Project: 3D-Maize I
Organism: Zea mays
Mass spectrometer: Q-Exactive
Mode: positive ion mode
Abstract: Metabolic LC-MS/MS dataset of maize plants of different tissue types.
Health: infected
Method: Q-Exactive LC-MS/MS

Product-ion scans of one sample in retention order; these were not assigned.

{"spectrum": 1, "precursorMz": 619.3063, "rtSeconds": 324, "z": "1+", "mz": [619.3104, 499.3604, 89.0603, 133.0860, 500.3632, 177.1124, 540.4477, 85.1026, 239.0902, 142.9405], "ab": [100, 11, 10, 6, 4, 2, 2, 2, 1, 1]}

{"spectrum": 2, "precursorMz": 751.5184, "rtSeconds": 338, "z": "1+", "mz": [751.5182, 184.0734, 595.4816, 95.0867, 137.0612, 89.0611, 277.1834, 86.0977, 173.1555], "ab": [100, 11, 1, 1, 1, 1, 1, 1, 1]}

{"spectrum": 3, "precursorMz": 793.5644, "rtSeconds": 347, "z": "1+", "mz": [793.5643, 184.0733, 86.0971, 283.2628, 185.0798, 125.0015, 146.9833], "ab": [100, 20, 3, 1, 1, 1, 1]}

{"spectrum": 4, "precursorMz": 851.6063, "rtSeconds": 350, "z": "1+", "mz": [851.6061, 184.0763], "ab": [100, 1]}

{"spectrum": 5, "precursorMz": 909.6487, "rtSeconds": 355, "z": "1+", "mz": [909.6477, 283.2633], "ab": [100, 1]}

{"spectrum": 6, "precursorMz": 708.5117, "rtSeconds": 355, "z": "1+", "mz": [495.2656, 607.3907, 439.2030, 551.3282, 663.4531, 496.2689, 608.3939, 383.1404, 664.4566, 552.3315], "ab": [100, 54, 54, 52, 42, 42, 30, 29, 26, 25]}

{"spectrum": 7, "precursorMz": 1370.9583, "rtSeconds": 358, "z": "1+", "mz": [495.2657, 663.4533, 551.3282, 439.2032, 607.3910, 664.4567, 496.2690, 608.3942, 552.3320, 383.1404], "ab": [100, 69, 52, 49, 47, 33, 32, 19, 18, 18]}

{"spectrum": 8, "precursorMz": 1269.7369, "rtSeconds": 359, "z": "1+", "mz": [607.2915, 608.2944, 547.2703, 548.2731, 609.2973, 461.2323], "ab": [100, 40, 20, 7, 4, 3]}

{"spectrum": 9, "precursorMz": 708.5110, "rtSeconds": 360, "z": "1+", "mz": [495.2656, 439.2031, 607.3909, 496.2690, 551.3282, 383.1404, 663.4531, 608.3939, 440.2062, 552.3315], "ab": [100, 64, 44, 43, 43, 37, 34, 27, 23, 23]}

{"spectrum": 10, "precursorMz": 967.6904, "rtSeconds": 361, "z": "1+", "mz": [967.6898], "ab": [100]}

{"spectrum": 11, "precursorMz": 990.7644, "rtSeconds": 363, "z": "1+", "mz": [173.1537, 115.1135, 117.0914, 174.1591, 447.3545, 231.1972, 101.0976, 97.1026, 175.1347, 869.3298], "ab": [100, 73, 48, 14, 12, 11, 6, 5, 5, 4]}

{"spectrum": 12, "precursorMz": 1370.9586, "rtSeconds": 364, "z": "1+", "mz": [495.2657, 663.4535, 607.3911, 551.3282, 439.2034, 664.4569, 496.2690, 608.3940, 552.3316, 383.1404], "ab": [100, 85, 58, 55, 47, 40, 31, 21, 20, 18]}
